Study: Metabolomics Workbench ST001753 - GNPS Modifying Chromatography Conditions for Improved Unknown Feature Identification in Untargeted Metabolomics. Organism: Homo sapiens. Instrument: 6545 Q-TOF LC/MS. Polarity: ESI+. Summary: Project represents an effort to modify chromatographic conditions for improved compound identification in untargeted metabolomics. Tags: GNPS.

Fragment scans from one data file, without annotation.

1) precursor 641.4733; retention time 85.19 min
| m/z | rel. int. |
|---|---|
| 46.0660 | 370 |
| 81.0677 | 33 |
| 157.0845 | 25 |
| 347.1616 | 21 |
| 359.2090 | 29 |
| 361.2309 | 519 |
| 362.2333 | 47 |
| 609.4705 | 21 |
| 641.4724 | 999 |

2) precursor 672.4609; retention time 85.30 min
| m/z | rel. int. |
|---|---|
| 46.0656 | 62 |
| 74.0973 | 41 |
| 81.0691 | 26 |
| 86.0969 | 70 |
| 100.1143 | 63 |
| 146.9820 | 417 |
| 184.0728 | 71 |
| 196.0935 | 27 |
| 305.2471 | 26 |
| 327.1388 | 26 |
| 375.8174 | 30 |
| 392.2487 | 35 |
| 467.4046 | 51 |
| 468.4091 | 25 |
| 489.3895 | 170 |
| 531.2803 | 46 |
| 604.1644 | 31 |
| 608.4030 | 28 |
| 611.9763 | 28 |
| 613.3802 | 404 |
| 614.3876 | 65 |
| 672.4590 | 999 |

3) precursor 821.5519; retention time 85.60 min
| m/z | rel. int. |
|---|---|
| 86.0964 | 44 |
| 184.0721 | 350 |
| 637.4788 | 28 |
| 638.4807 | 107 |
| 761.4699 | 29 |
| 762.4725 | 278 |
| 763.4795 | 32 |
| 803.5473 | 29 |
| 804.5521 | 392 |
| 821.5485 | 999 |

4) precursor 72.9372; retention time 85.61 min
| m/z | rel. int. |
|---|---|
| 44.0498 | 999 |
| 44.2511 | 120 |
| 45.0346 | 670 |
| 55.0553 | 502 |
| 55.9342 | 376 |
| 57.0541 | 82 |
| 72.9375 | 699 |

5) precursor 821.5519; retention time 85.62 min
| m/z | rel. int. |
|---|---|
| 86.0965 | 73 |
| 184.0725 | 444 |
| 637.4797 | 20 |
| 638.4844 | 113 |
| 761.4672 | 20 |
| 762.4756 | 260 |
| 763.4804 | 26 |
| 803.5369 | 25 |
| 804.5509 | 426 |
| 821.5488 | 999 |

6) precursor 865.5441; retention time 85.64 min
| m/z | rel. int. |
|---|---|
| 184.0708 | 104 |
| 682.5035 | 83 |
| 738.4776 | 107 |
| 796.5457 | 61 |
| 797.5472 | 999 |
| 798.5447 | 110 |
| 806.4979 | 162 |

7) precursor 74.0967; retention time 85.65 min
| m/z | rel. int. |
|---|---|
| 44.0496 | 185 |
| 45.0578 | 68 |
| 46.0654 | 999 |
| 74.0959 | 270 |

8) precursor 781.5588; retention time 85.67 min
| m/z | rel. int. |
|---|---|
| 79.0536 | 45 |
| 97.0998 | 42 |
| 146.9805 | 65 |
| 184.0722 | 999 |
| 185.0749 | 101 |
| 722.4425 | 54 |
| 722.4739 | 57 |
| 763.4997 | 85 |
| 763.5342 | 86 |
| 764.5488 | 96 |
| 781.5541 | 931 |

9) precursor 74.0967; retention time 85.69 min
| m/z | rel. int. |
|---|---|
| 44.0499 | 469 |
| 45.0578 | 42 |
| 46.0660 | 999 |
| 57.9357 | 59 |
| 74.0966 | 474 |

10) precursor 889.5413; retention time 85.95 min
| m/z | rel. int. |
|---|---|
| 86.0965 | 77 |
| 638.4746 | 77 |
| 762.4727 | 63 |
| 763.4879 | 76 |
| 820.5411 | 45 |
| 821.5474 | 631 |
| 822.5580 | 999 |
| 830.4961 | 63 |

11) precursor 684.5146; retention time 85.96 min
| m/z | rel. int. |
|---|---|
| 74.0964 | 25 |
| 85.0656 | 28 |
| 86.0965 | 164 |
| 146.9801 | 30 |
| 184.0701 | 33 |
| 227.1251 | 38 |
| 461.4460 | 31 |
| 466.3274 | 26 |
| 500.4437 | 54 |
| 501.4414 | 276 |
| 624.4340 | 86 |
| 625.4378 | 574 |
| 626.4424 | 69 |
| 684.5120 | 999 |

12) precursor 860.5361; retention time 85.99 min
| m/z | rel. int. |
|---|---|
| 86.0957 | 26 |
| 184.0747 | 38 |
| 185.1345 | 24 |
| 293.2428 | 25 |
| 313.2734 | 28 |
| 518.4911 | 60 |
| 551.3660 | 33 |
| 620.2494 | 25 |
| 631.4310 | 40 |
| 659.4543 | 42 |
| 677.4559 | 56 |
| 677.5076 | 33 |
| 686.8999 | 28 |
| 692.3838 | 28 |
| 715.3912 | 37 |
| 774.4666 | 93 |
| 801.4490 | 239 |
| 802.4518 | 26 |
| 842.5748 | 47 |
| 844.5482 | 30 |
| 845.5486 | 26 |
| 860.5276 | 999 |

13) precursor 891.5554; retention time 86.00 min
| m/z | rel. int. |
|---|---|
| 764.4908 | 56 |
| 823.5626 | 999 |
| 824.5605 | 120 |
| 891.5646 | 177 |

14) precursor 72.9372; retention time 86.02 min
| m/z | rel. int. |
|---|---|
| 42.0343 | 317 |
| 44.0499 | 716 |
| 55.9345 | 340 |
| 72.9373 | 999 |

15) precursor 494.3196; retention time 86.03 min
| m/z | rel. int. |
|---|---|
| 253.0429 | 85 |
| 309.1044 | 322 |
| 365.1659 | 999 |
| 421.2291 | 267 |
| 477.2878 | 79 |

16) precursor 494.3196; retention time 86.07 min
| m/z | rel. int. |
|---|---|
| 57.0703 | 118 |
| 253.0415 | 117 |
| 309.1018 | 230 |
| 365.1664 | 999 |
| 366.1680 | 78 |
| 421.2280 | 453 |
| 422.2297 | 44 |

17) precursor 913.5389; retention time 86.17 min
| m/z | rel. int. |
|---|---|
| 786.4700 | 106 |
| 845.5466 | 999 |
| 846.5527 | 103 |
| 913.5322 | 91 |

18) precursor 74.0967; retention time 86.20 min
| m/z | rel. int. |
|---|---|
| 41.0268 | 40 |
| 43.0174 | 49 |
| 44.0497 | 185 |
| 46.0656 | 999 |
| 56.9349 | 45 |
| 74.0959 | 129 |

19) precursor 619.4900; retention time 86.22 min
| m/z | rel. int. |
|---|---|
| 46.0659 | 16 |
| 104.1079 | 28 |
| 159.1135 | 42 |
| 165.0900 | 13 |
| 183.1131 | 17 |
| 184.0729 | 24 |
| 236.1514 | 28 |
| 236.2349 | 21 |
| 237.1079 | 24 |
| 251.9517 | 13 |
| 279.2324 | 14 |
| 319.2234 | 12 |
| 332.1349 | 10 |
| 338.2287 | 29 |
| 339.2494 | 150 |
| 346.8768 | 16 |
| 347.2182 | 11 |
| 433.3582 | 15 |
| 441.2385 | 10 |
| 583.4766 | 20 |
| 587.4356 | 14 |
| 619.4882 | 999 |

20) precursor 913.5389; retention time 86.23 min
| m/z | rel. int. |
|---|---|
| 203.1771 | 52 |
| 207.1224 | 40 |
| 301.0813 | 45 |
| 786.4727 | 138 |
| 820.5450 | 45 |
| 822.5692 | 46 |
| 845.5452 | 999 |
| 846.5615 | 224 |
| 856.3792 | 42 |
| 911.3749 | 77 |
| 913.5380 | 144 |

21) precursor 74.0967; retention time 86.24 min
| m/z | rel. int. |
|---|---|
| 44.0503 | 452 |
| 45.0575 | 59 |
| 46.0658 | 999 |
| 56.9355 | 110 |
| 57.9345 | 52 |
| 74.0965 | 102 |

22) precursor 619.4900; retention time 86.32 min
| m/z | rel. int. |
|---|---|
| 104.1048 | 15 |
| 125.1289 | 14 |
| 174.1341 | 14 |
| 184.0720 | 41 |
| 197.1263 | 17 |
| 204.0275 | 43 |
| 262.2470 | 44 |
| 277.0138 | 25 |
| 281.2591 | 19 |
| 303.2226 | 13 |
| 319.2230 | 13 |
| 332.1454 | 16 |
| 339.1837 | 15 |
| 339.2505 | 120 |
| 341.2113 | 27 |
| 447.4166 | 27 |
| 492.3765 | 14 |
| 535.3123 | 17 |
| 547.4382 | 23 |
| 556.3594 | 13 |
| 601.5248 | 35 |
| 619.4873 | 999 |

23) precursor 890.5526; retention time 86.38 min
| m/z | rel. int. |
|---|---|
| 639.4907 | 47 |
| 763.4848 | 99 |
| 822.5591 | 999 |
| 823.5585 | 104 |
| 890.5609 | 185 |

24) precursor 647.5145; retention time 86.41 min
| m/z | rel. int. |
|---|---|
| 57.0337 | 31 |
| 60.0790 | 27 |
| 74.0969 | 44 |
| 93.0648 | 22 |
| 97.0983 | 21 |
| 137.1306 | 44 |
| 155.0998 | 48 |
| 161.1300 | 26 |
| 184.0726 | 43 |
| 204.0662 | 46 |
| 243.2027 | 24 |
| 310.2259 | 20 |
| 317.2747 | 26 |
| 339.2483 | 68 |
| 367.2781 | 130 |
| 488.3359 | 22 |
| 501.3600 | 21 |
| 513.7175 | 30 |
| 613.4843 | 32 |
| 615.4568 | 225 |
| 616.4594 | 68 |
| 647.5114 | 999 |

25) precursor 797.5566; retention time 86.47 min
| m/z | rel. int. |
|---|---|
| 184.0722 | 999 |
| 780.5528 | 948 |
| 797.5504 | 68 |

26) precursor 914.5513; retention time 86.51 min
| m/z | rel. int. |
|---|---|
| 787.4866 | 104 |
| 846.5602 | 999 |
| 847.5630 | 159 |
| 914.5482 | 76 |

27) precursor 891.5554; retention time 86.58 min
| m/z | rel. int. |
|---|---|
| 86.0962 | 161 |
| 764.4844 | 100 |
| 822.5539 | 42 |
| 823.5619 | 999 |
| 824.5667 | 108 |
| 891.5640 | 149 |

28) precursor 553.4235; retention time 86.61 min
| m/z | rel. int. |
|---|---|
| 69.0711 | 60 |
| 97.0997 | 37 |
| 100.1130 | 28 |
| 125.1310 | 24 |
| 139.1475 | 42 |
| 187.1457 | 63 |
| 191.1411 | 48 |
| 199.0189 | 35 |
| 199.1382 | 24 |
| 203.1790 | 44 |
| 219.2058 | 24 |
| 223.1660 | 41 |
| 274.1834 | 24 |
| 277.2192 | 23 |
| 289.2470 | 29 |
| 302.2209 | 120 |
| 315.2967 | 36 |
| 375.3247 | 49 |
| 499.4507 | 65 |
| 506.7858 | 39 |
| 517.4595 | 31 |
| 553.4227 | 999 |

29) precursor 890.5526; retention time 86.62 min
| m/z | rel. int. |
|---|---|
| 763.4848 | 141 |
| 822.5569 | 999 |
| 823.5613 | 125 |
| 831.5169 | 57 |

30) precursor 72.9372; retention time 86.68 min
| m/z | rel. int. |
|---|---|
| 41.0264 | 136 |
| 42.0338 | 301 |
| 42.3308 | 46 |
| 44.0504 | 613 |
| 44.9970 | 202 |
| 55.9339 | 499 |
| 56.0481 | 145 |
| 57.0575 | 57 |
| 72.9367 | 999 |

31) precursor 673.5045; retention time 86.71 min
| m/z | rel. int. |
|---|---|
| 95.0845 | 19 |
| 97.1002 | 11 |
| 132.0879 | 15 |
| 149.1208 | 16 |
| 184.0712 | 138 |
| 187.1442 | 12 |
| 216.1431 | 14 |
| 236.2148 | 10 |
| 248.1743 | 16 |
| 266.1931 | 19 |
| 267.2117 | 12 |
| 335.2128 | 12 |
| 336.2561 | 14 |
| 337.2695 | 13 |
| 338.2770 | 23 |
| 369.3477 | 18 |
| 391.2323 | 11 |
| 431.3453 | 16 |
| 518.3829 | 10 |
| 599.1870 | 12 |
| 638.4778 | 21 |
| 673.4991 | 999 |

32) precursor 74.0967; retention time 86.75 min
| m/z | rel. int. |
|---|---|
| 44.0503 | 214 |
| 46.0659 | 999 |
| 74.0960 | 133 |

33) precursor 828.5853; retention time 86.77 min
| m/z | rel. int. |
|---|---|
| 146.9820 | 41 |
| 184.0730 | 999 |
| 185.0748 | 198 |
| 186.0756 | 78 |
| 645.4850 | 101 |
| 769.4781 | 251 |
| 810.5898 | 953 |
| 811.5924 | 105 |

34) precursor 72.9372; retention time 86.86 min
| m/z | rel. int. |
|---|---|
| 44.0517 | 320 |
| 44.9972 | 405 |
| 45.0528 | 292 |
| 55.9337 | 163 |
| 72.9361 | 999 |

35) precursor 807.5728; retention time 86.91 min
| m/z | rel. int. |
|---|---|
| 59.0482 | 43 |
| 86.0964 | 90 |
| 184.0725 | 999 |
| 185.0764 | 96 |
| 748.4926 | 108 |
| 789.5578 | 274 |
| 790.5716 | 348 |
| 807.5693 | 692 |

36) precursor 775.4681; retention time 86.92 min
| m/z | rel. int. |
|---|---|
| 71.0731 | 126 |
| 95.0734 | 72 |
| 184.0717 | 595 |
| 379.6644 | 106 |
| 460.1895 | 150 |
| 490.2340 | 65 |
| 491.2297 | 290 |
| 493.2382 | 66 |
| 508.2314 | 110 |
| 517.2644 | 80 |
| 518.2509 | 194 |
| 519.2625 | 999 |
| 520.2623 | 121 |
| 697.5262 | 64 |
| 698.5368 | 89 |
| 704.9359 | 70 |
| 729.4576 | 372 |
| 732.3054 | 72 |
| 732.4665 | 83 |
| 757.5377 | 86 |
| 763.4434 | 59 |
| 775.4670 | 788 |

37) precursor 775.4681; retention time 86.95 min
| m/z | rel. int. |
|---|---|
| 184.0739 | 610 |
| 203.0037 | 64 |
| 264.2594 | 60 |
| 319.3105 | 57 |
| 385.2683 | 112 |
| 432.1534 | 79 |
| 453.3277 | 77 |
| 460.1907 | 134 |
| 475.2289 | 65 |
| 491.2332 | 187 |
| 519.2632 | 999 |
| 520.2658 | 86 |
| 566.4014 | 72 |
| 676.5320 | 64 |
| 698.5215 | 77 |
| 713.4836 | 56 |
| 716.4101 | 57 |
| 729.4060 | 58 |
| 729.4558 | 299 |
| 746.4540 | 66 |
| 757.5614 | 80 |
| 775.4673 | 677 |

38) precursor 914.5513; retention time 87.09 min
| m/z | rel. int. |
|---|---|
| 787.4863 | 102 |
| 846.5613 | 999 |
| 847.5623 | 141 |
| 914.5497 | 113 |

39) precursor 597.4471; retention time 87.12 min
| m/z | rel. int. |
|---|---|
| 46.0660 | 56 |
| 74.0966 | 60 |
| 121.1010 | 49 |
| 135.1143 | 49 |
| 145.0985 | 59 |
| 199.1483 | 44 |
| 265.1947 | 44 |
| 275.1740 | 43 |
| 301.2120 | 564 |
| 302.2153 | 60 |
| 317.2033 | 65 |
| 319.2231 | 999 |
| 320.2281 | 76 |
| 562.4772 | 47 |
| 597.4506 | 593 |

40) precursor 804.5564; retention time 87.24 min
| m/z | rel. int. |
|---|---|
| 69.0686 | 25 |
| 71.0864 | 31 |
| 86.0961 | 100 |
| 100.1113 | 18 |
| 146.9801 | 34 |
| 164.0081 | 22 |
| 184.0727 | 419 |
| 185.0755 | 37 |
| 421.2914 | 18 |
| 484.2499 | 19 |
| 621.4808 | 108 |
| 622.4888 | 31 |
| 733.8779 | 19 |
| 745.4759 | 375 |
| 746.4775 | 101 |
| 758.5629 | 23 |
| 769.5953 | 22 |
| 786.5023 | 17 |
| 786.5900 | 176 |
| 787.3534 | 21 |
| 787.5897 | 53 |
| 804.5496 | 999 |

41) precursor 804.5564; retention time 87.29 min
| m/z | rel. int. |
|---|---|
| 86.0969 | 79 |
| 146.9826 | 21 |
| 184.0729 | 309 |
| 185.0762 | 86 |
| 621.4808 | 93 |
| 745.4757 | 348 |
| 746.4786 | 45 |
| 786.5902 | 421 |
| 787.5910 | 27 |
| 804.5502 | 999 |

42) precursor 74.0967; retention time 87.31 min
| m/z | rel. int. |
|---|---|
| 44.0504 | 420 |
| 45.0580 | 161 |
| 46.0658 | 999 |
| 74.0965 | 232 |

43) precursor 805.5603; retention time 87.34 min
| m/z | rel. int. |
|---|---|
| 86.0971 | 71 |
| 184.0727 | 644 |
| 185.0758 | 125 |
| 186.0775 | 108 |
| 622.4867 | 60 |
| 623.5035 | 59 |
| 746.4812 | 326 |
| 747.4907 | 307 |
| 787.5928 | 966 |
| 788.5883 | 46 |
| 805.5529 | 999 |

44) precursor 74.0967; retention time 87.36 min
| m/z | rel. int. |
|---|---|
| 41.0404 | 108 |
| 44.0497 | 44 |
| 45.0578 | 109 |
| 46.0659 | 999 |
| 56.9355 | 221 |
| 58.0643 | 123 |
| 74.0969 | 432 |

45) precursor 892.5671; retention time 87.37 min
| m/z | rel. int. |
|---|---|
| 765.5037 | 100 |
| 824.5761 | 999 |
| 825.5786 | 147 |
| 892.5659 | 101 |

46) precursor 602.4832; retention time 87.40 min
| m/z | rel. int. |
|---|---|
| 81.0692 | 112 |
| 113.0982 | 40 |
| 132.9622 | 24 |
| 177.1096 | 19 |
| 181.0856 | 47 |
| 185.0708 | 32 |
| 205.8616 | 10 |
| 304.2309 | 27 |
| 304.2788 | 8 |
| 319.1006 | 74 |
| 321.2392 | 140 |
| 322.2393 | 178 |
| 324.2456 | 28 |
| 347.1728 | 10 |
| 429.2661 | 8 |
| 441.2846 | 22 |
| 448.3149 | 9 |
| 461.3840 | 45 |
| 543.3348 | 17 |
| 570.2027 | 26 |
| 584.4006 | 35 |
| 602.4831 | 999 |

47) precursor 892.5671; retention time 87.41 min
| m/z | rel. int. |
|---|---|
| 104.1064 | 49 |
| 716.6095 | 40 |
| 765.5035 | 167 |
| 819.3807 | 44 |
| 824.5744 | 999 |
| 825.5774 | 233 |
| 833.5259 | 91 |
| 892.5639 | 183 |

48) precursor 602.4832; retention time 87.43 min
| m/z | rel. int. |
|---|---|
| 133.1025 | 152 |
| 166.1279 | 82 |
| 272.2095 | 352 |
| 321.2396 | 295 |
| 322.2347 | 446 |
| 323.2385 | 105 |
| 339.2954 | 143 |
| 490.3790 | 241 |
| 584.4626 | 177 |
| 602.4858 | 999 |

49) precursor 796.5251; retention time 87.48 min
| m/z | rel. int. |
|---|---|
| 184.0727 | 999 |
| 278.2439 | 45 |
| 514.2577 | 195 |
| 556.2421 | 92 |
| 560.2667 | 70 |
| 614.4940 | 44 |
| 723.5380 | 74 |
| 750.5010 | 97 |
| 778.5749 | 205 |
| 779.5814 | 74 |

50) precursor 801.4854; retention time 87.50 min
| m/z | rel. int. |
|---|---|
| 104.1052 | 42 |
| 184.0722 | 999 |
| 219.1706 | 69 |
| 220.1775 | 40 |
| 460.1843 | 58 |
| 519.2640 | 400 |
| 724.5381 | 47 |
| 755.4777 | 219 |
| 756.4767 | 41 |
| 783.5689 | 195 |
| 784.5821 | 712 |
| 801.4784 | 407 |

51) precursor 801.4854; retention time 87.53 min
| m/z | rel. int. |
|---|---|
| 104.1068 | 41 |
| 184.0718 | 999 |
| 185.0753 | 58 |
| 219.1709 | 49 |
| 518.2531 | 44 |
| 519.2635 | 156 |
| 755.4802 | 119 |
| 756.4726 | 41 |
| 783.5739 | 201 |
| 784.5834 | 627 |
| 801.4888 | 257 |

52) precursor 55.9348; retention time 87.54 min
| m/z | rel. int. |
|---|---|
| 41.0273 | 167 |
| 55.9349 | 999 |

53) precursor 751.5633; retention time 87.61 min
| m/z | rel. int. |
|---|---|
| 86.0965 | 107 |
| 97.0994 | 48 |
| 184.0727 | 999 |
| 568.4343 | 60 |
| 592.8570 | 59 |
| 664.4567 | 51 |
| 692.4426 | 46 |
| 751.5676 | 166 |

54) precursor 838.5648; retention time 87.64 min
| m/z | rel. int. |
|---|---|
| 71.0507 | 44 |
| 86.0955 | 120 |
| 91.0528 | 62 |
| 104.1056 | 67 |
| 184.0720 | 515 |
| 378.2365 | 56 |
| 503.2829 | 69 |
| 595.4614 | 71 |
| 655.4909 | 48 |
| 702.5463 | 42 |
| 719.4579 | 140 |
| 723.5244 | 45 |
| 756.5529 | 129 |
| 778.5369 | 160 |
| 779.4835 | 232 |
| 780.4832 | 44 |
| 790.5142 | 50 |
| 798.4458 | 44 |
| 806.5619 | 56 |
| 820.5920 | 332 |
| 821.5933 | 98 |
| 838.5566 | 999 |

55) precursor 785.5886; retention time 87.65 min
| m/z | rel. int. |
|---|---|
| 86.0958 | 43 |
| 184.0726 | 999 |
| 185.0756 | 137 |
| 723.5409 | 62 |
| 767.5755 | 755 |
| 768.5831 | 182 |
| 785.5858 | 148 |

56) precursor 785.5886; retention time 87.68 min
| m/z | rel. int. |
|---|---|
| 86.0970 | 51 |
| 184.0727 | 999 |
| 185.0759 | 196 |
| 723.5396 | 85 |
| 767.5765 | 843 |
| 768.5850 | 63 |
| 785.5810 | 125 |

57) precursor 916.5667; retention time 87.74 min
| m/z | rel. int. |
|---|---|
| 465.2845 | 41 |
| 665.5109 | 71 |
| 723.5324 | 40 |
| 789.4954 | 151 |
| 848.5756 | 999 |
| 849.5864 | 144 |
| 916.5759 | 147 |

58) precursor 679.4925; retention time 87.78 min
| m/z | rel. int. |
|---|---|
| 86.0961 | 19 |
| 184.0726 | 177 |
| 185.0752 | 74 |
| 186.0780 | 30 |
| 226.9455 | 9 |
| 309.1880 | 18 |
| 341.2124 | 12 |
| 399.2145 | 9 |
| 400.2445 | 9 |
| 557.3589 | 8 |
| 568.3151 | 15 |
| 597.0125 | 10 |
| 607.3932 | 13 |
| 661.4393 | 15 |
| 679.4882 | 999 |

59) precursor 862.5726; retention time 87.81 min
| m/z | rel. int. |
|---|---|
| 89.0588 | 85 |
| 126.0844 | 82 |
| 184.0709 | 346 |
| 264.2654 | 276 |
| 476.3020 | 100 |
| 502.4938 | 306 |
| 505.4038 | 111 |
| 520.5114 | 681 |
| 521.5087 | 140 |
| 575.7770 | 114 |
| 679.3595 | 85 |
| 726.4974 | 94 |
| 780.5620 | 156 |
| 794.4749 | 93 |
| 794.5284 | 103 |
| 802.5406 | 85 |
| 803.4871 | 140 |
| 803.5123 | 138 |
| 804.5526 | 97 |
| 812.4786 | 175 |
| 844.6153 | 999 |
| 862.5669 | 843 |

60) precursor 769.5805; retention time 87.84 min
| m/z | rel. int. |
|---|---|
| 71.0849 | 109 |
| 86.0948 | 159 |
| 86.1054 | 172 |
| 104.1075 | 196 |
| 117.0685 | 198 |
| 184.0711 | 102 |
| 283.2787 | 103 |
| 341.2953 | 105 |
| 362.2672 | 122 |
| 392.2475 | 134 |
| 487.2149 | 167 |
| 528.4827 | 127 |
| 586.5210 | 239 |
| 602.2828 | 114 |
| 625.5128 | 132 |
| 628.5317 | 409 |
| 710.5095 | 234 |
| 711.5338 | 400 |
| 712.3846 | 122 |
| 712.5389 | 174 |
| 746.5095 | 111 |
| 769.5754 | 999 |
